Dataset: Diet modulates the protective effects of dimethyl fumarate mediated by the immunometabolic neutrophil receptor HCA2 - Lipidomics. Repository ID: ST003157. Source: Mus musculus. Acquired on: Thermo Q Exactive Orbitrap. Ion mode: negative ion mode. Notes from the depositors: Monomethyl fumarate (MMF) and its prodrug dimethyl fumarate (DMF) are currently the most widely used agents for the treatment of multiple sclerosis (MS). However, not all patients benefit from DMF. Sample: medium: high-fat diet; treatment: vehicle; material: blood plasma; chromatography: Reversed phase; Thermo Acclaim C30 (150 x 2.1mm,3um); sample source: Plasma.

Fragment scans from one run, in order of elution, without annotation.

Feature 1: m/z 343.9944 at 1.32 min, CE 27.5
Strong (over 20%)	343.995	300.005	256.016
Weak (up to 20%)	185.800	166.020	158.964	103.921	91.978	91.974	88.917

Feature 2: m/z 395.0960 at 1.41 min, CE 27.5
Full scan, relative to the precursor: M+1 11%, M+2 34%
Strong (over 20%)	215.034
Weak (up to 20%)	273.185	113.026	91.977	65.928

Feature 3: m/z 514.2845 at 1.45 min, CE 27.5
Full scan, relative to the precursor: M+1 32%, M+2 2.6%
Strong (over 20%)	514.285
Weak (up to 20%)	406.084	211.179	127.099	91.975

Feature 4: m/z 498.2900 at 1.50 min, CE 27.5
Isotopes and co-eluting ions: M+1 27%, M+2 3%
Strong (over 20%)	498.290
Weak (up to 20%)	349.953	91.977

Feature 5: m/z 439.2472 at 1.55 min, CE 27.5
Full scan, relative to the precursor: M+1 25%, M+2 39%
Strong (over 20%)	298.937	251.114	145.988	104.907	91.976	70.888	67.907

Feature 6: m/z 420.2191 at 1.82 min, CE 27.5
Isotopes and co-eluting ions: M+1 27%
Strong (over 20%)	352.965	91.978	91.973	88.061

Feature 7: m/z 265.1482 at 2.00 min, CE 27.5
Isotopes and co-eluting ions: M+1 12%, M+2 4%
Strong (over 20%)	265.148
Weak (up to 20%)	96.961

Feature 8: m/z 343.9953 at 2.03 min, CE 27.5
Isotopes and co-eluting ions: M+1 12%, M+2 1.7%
Strong (over 20%)	343.996	300.005	256.015	227.985	103.922
Weak (up to 20%)	332.884	299.265	271.974	254.011	245.995	212.026	158.964	104.929	91.974	55.969

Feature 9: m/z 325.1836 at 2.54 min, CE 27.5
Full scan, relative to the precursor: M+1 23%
Strong (over 20%)	325.184
Weak (up to 20%)	183.012	91.977

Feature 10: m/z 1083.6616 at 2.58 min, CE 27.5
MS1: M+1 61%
Strong (over 20%)	504.310	279.233
Weak (up to 20%)	242.081	224.070

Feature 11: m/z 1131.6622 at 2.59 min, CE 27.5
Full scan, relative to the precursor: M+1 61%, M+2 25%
Strong (over 20%)	528.310	303.233
Weak (up to 20%)	552.309	504.310	327.234	279.233	259.243	242.081	224.070

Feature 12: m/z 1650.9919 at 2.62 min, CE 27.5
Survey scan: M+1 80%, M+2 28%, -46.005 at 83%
Strong (over 20%)	528.310	504.311	303.233	279.232
Weak (up to 20%)	835.321	720.487	610.197	396.515	259.243	224.071	219.376	163.267	163.069	138.771

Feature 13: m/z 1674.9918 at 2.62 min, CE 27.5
Strong (over 20%)	1150.682	1050.089	736.427	648.138	528.310	325.551	303.232	201.387	174.536	169.610	141.263	136.327

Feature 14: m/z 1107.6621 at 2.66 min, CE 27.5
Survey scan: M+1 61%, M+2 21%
Strong (over 20%)	528.310	504.310	303.233	279.233	224.070
Weak (up to 20%)	528.393	259.242	242.079

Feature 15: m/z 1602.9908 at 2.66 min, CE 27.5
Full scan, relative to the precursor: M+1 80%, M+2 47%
Strong (over 20%)	504.310	279.233
Weak (up to 20%)	242.081	224.070

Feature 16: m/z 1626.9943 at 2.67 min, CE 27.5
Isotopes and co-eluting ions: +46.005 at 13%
Strong (over 20%)	528.311	505.312	504.311	303.234	279.233
Weak (up to 20%)	529.314	350.550	322.792	304.237	280.237	224.070	213.537	189.917	175.206

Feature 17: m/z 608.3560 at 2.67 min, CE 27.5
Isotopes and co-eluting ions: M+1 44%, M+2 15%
Strong (over 20%)	89.025
Weak (up to 20%)	504.311	279.233	91.979	91.972

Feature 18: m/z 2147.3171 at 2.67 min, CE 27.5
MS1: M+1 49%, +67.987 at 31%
Strong (over 20%)	528.310	504.311	279.233
Weak (up to 20%)	2049.719	900.279	589.833	529.309	505.316	303.234	282.820	280.237	258.260	224.069

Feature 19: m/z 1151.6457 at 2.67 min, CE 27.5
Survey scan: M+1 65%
Strong (over 20%)	112.987
Weak (up to 20%)	963.238	642.584	504.314	382.081	289.355	279.233	110.047	91.975	89.025

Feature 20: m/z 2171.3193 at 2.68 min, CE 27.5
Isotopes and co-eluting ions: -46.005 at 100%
Strong (over 20%)	1391.084	528.308	504.311	303.232	280.237	279.233
Weak (up to 20%)	853.484	502.810	270.760	216.205	168.577

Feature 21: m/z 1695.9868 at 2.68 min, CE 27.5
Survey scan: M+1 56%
Strong (over 20%)	1111.889	1110.125	959.360	755.930	518.681	485.272	349.048	238.726	189.582	188.817

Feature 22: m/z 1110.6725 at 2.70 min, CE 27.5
Strong (over 20%)	505.318	316.853	305.245	304.238	303.232	288.166	279.232	125.062	91.978	91.972

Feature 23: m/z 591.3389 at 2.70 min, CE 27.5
Strong (over 20%)	306.253	305.246	304.237	91.976
Weak (up to 20%)	531.324	484.947	303.230	74.030	73.897	72.917	67.081	66.003

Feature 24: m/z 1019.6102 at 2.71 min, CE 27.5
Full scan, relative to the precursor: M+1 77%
Strong (over 20%)	500.280	303.233	279.233
Weak (up to 20%)	476.280	362.194	259.245	258.898	214.051	196.040	112.094	91.978	91.972

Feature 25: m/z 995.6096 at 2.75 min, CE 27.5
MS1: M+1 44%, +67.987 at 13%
Strong (over 20%)	476.279	279.233
Weak (up to 20%)	214.049	196.038	91.976

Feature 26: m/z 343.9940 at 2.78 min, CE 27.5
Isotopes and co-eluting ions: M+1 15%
Strong (over 20%)	343.995	300.005	256.017	245.994	227.984	103.921	91.976
Weak (up to 20%)	175.165	158.964	86.985	76.914

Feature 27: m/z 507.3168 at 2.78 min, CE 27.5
Strong (over 20%)	282.243	281.240	280.236	279.233	91.977
Weak (up to 20%)	427.168	100.872	78.960	63.891	55.923

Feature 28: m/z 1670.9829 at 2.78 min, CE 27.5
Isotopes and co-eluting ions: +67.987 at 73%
Strong (over 20%)	912.030	717.639	462.080	205.452	199.837	166.106	136.318

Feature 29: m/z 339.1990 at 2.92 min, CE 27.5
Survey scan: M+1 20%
Strong (over 20%)	339.200
Weak (up to 20%)	256.978	183.013	129.020	91.977

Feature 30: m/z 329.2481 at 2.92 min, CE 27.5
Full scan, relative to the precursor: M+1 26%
Strong (over 20%)	312.085	309.042	231.013	207.170	175.021	155.016	141.130	96.994	93.087	91.975

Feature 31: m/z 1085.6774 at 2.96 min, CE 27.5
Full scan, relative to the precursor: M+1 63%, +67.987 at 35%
Strong (over 20%)	530.328	480.312	305.249	255.234	91.975
Weak (up to 20%)	317.914	305.279	303.098	224.070

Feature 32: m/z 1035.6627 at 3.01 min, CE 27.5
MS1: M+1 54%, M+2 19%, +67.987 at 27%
Strong (over 20%)	480.310	255.233
Weak (up to 20%)	242.080	224.069	91.975

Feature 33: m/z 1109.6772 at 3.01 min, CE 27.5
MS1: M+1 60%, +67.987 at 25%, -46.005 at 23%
Strong (over 20%)	554.326	480.310	329.250	255.234	91.974
Weak (up to 20%)	766.028	405.971	405.411	386.797	334.742	285.260	242.081	224.069	165.018	106.925

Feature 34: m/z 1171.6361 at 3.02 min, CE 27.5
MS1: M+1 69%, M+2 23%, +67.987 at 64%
Strong (over 20%)	112.987	91.976
Weak (up to 20%)	645.246	456.886	447.065	124.079

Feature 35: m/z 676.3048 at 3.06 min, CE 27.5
Strong (over 20%)	387.812	107.909	101.995	100.055	93.957	91.974

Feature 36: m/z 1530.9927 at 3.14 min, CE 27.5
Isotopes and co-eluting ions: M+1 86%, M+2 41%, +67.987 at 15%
Strong (over 20%)	480.310	255.233
Weak (up to 20%)	224.070

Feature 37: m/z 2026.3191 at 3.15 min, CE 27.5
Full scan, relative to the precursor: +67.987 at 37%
Strong (over 20%)	480.310	255.233
Weak (up to 20%)	540.332	481.314	256.236	224.071

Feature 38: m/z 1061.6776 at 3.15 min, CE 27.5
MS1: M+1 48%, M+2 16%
Strong (over 20%)	506.326	480.310	281.249	255.233
Weak (up to 20%)	853.149	480.379	281.217	242.082	224.069

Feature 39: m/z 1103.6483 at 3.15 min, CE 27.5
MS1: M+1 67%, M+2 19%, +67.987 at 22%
Strong (over 20%)	112.987
Weak (up to 20%)	770.247	752.613	727.420	530.967	480.310	255.233	123.043	101.058	99.004	91.975

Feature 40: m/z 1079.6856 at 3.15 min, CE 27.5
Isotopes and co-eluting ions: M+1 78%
Strong (over 20%)	480.307	91.978	89.025
Weak (up to 20%)	1070.594	1039.024	802.905	255.234	91.971

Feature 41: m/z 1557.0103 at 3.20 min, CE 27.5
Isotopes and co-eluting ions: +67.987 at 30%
Strong (over 20%)	507.329	506.326	481.313	480.311	281.249	255.234
Weak (up to 20%)	514.736	489.057	313.419	302.989	301.333	282.253	256.238	224.070	182.527	122.361	117.383

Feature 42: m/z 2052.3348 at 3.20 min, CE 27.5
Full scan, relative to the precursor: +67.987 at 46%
Strong (over 20%)	506.323	480.311	281.248	255.233
Weak (up to 20%)	1188.253	647.057	538.109	483.465	481.316	380.723	366.701	358.289	287.354	286.981	256.236	248.514	234.893	219.838	189.394	165.126

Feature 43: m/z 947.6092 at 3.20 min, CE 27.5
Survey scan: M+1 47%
Strong (over 20%)	452.278	255.233
Weak (up to 20%)	698.201	622.252	410.135	283.726	268.010	196.040	172.115	108.875	91.979	91.973	79.016

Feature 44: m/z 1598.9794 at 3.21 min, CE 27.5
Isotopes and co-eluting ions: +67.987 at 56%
Strong (over 20%)	805.121	711.884	555.415	480.310	437.519	279.910	186.578	159.112	148.346	112.987

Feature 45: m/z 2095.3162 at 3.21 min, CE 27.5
Strong (over 20%)	1277.061	1129.564	480.310	449.520	358.007	302.477	275.356	255.234	253.516	243.174	239.909

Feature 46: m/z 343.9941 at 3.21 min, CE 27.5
Strong (over 20%)	343.995	300.005	256.017	132.853	103.922	91.978	88.979

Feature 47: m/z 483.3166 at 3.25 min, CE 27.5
Strong (over 20%)	258.242	257.240	256.237	255.233
Weak (up to 20%)	483.319	99.924	91.977	91.971	68.020

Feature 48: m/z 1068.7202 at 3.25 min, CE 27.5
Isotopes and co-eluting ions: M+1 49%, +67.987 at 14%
Strong (over 20%)	513.370	480.309	288.293	255.233
Weak (up to 20%)	483.352	344.766	245.062	224.071	117.983	112.972	104.905	91.978	91.972	80.024

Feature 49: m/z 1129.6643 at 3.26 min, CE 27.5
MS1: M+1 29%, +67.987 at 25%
Strong (over 20%)	112.987	91.977
Weak (up to 20%)	899.673	889.165	521.089	506.327	442.261	379.878	291.257	235.926	198.102	91.972

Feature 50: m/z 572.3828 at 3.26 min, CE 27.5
Strong (over 20%)	512.363	287.287
Weak (up to 20%)	545.396	287.319	287.254	242.080	224.071	91.975

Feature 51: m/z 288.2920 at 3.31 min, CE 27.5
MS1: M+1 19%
Strong (over 20%)	288.293
Weak (up to 20%)	91.974	76.036	53.084	50.964

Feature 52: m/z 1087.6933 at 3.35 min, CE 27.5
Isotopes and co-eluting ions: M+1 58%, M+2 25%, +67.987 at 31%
Strong (over 20%)	506.326	281.249
Weak (up to 20%)	224.070

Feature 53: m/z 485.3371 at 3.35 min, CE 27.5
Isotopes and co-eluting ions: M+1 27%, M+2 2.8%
Strong (over 20%)	288.293
Weak (up to 20%)	485.338	196.039

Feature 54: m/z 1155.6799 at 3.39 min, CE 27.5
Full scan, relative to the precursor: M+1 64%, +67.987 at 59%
Strong (over 20%)	281.249	112.987	91.979	91.973
Weak (up to 20%)	1116.112	796.025	588.802	567.015	544.469	463.174	442.852	442.788	266.115	97.861

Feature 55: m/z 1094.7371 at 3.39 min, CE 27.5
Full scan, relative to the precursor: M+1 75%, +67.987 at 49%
Strong (over 20%)	748.307	513.366	506.324	288.293	281.248	210.783	91.974

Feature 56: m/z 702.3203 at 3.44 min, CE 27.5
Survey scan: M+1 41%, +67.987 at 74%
Strong (over 20%)	277.831	250.891	91.978	91.973	59.987

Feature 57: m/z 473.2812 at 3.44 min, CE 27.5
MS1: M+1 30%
Strong (over 20%)	473.283
Weak (up to 20%)	141.712	91.974	81.092	73.573	52.589	51.435

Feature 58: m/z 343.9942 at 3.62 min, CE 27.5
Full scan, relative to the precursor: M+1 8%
Strong (over 20%)	343.995	300.005	256.017	245.995	227.985	91.977
Weak (up to 20%)	175.811	158.964	91.972

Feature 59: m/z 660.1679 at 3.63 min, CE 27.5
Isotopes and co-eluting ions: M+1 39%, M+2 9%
Strong (over 20%)	602.163	570.172	526.184	511.159
Weak (up to 20%)	540.162	525.177	498.151	91.976	66.910

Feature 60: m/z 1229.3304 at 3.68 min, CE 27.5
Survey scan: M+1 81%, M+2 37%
Strong (over 20%)	615.171	527.191	512.168
Weak (up to 20%)	732.581	690.979	654.041	609.768	597.159	553.169	526.188	525.174	524.131	462.556	337.212	328.341	91.975

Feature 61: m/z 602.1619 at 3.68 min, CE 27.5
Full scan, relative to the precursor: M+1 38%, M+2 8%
Strong (over 20%)	602.167	570.177	526.182	511.162	91.976
Weak (up to 20%)	67.062

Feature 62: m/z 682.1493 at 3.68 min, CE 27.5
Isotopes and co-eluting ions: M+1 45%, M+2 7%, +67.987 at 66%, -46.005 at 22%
Strong (over 20%)	624.146
Weak (up to 20%)	626.159	598.132	559.744	526.182	511.159	443.847	391.387	222.189	198.065	133.178	91.978	91.972	50.066

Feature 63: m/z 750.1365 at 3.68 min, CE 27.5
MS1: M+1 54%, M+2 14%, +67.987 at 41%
Strong (over 20%)	624.146
Weak (up to 20%)	626.158	602.168	489.203	464.270	347.123	289.179	145.050	91.977	54.980
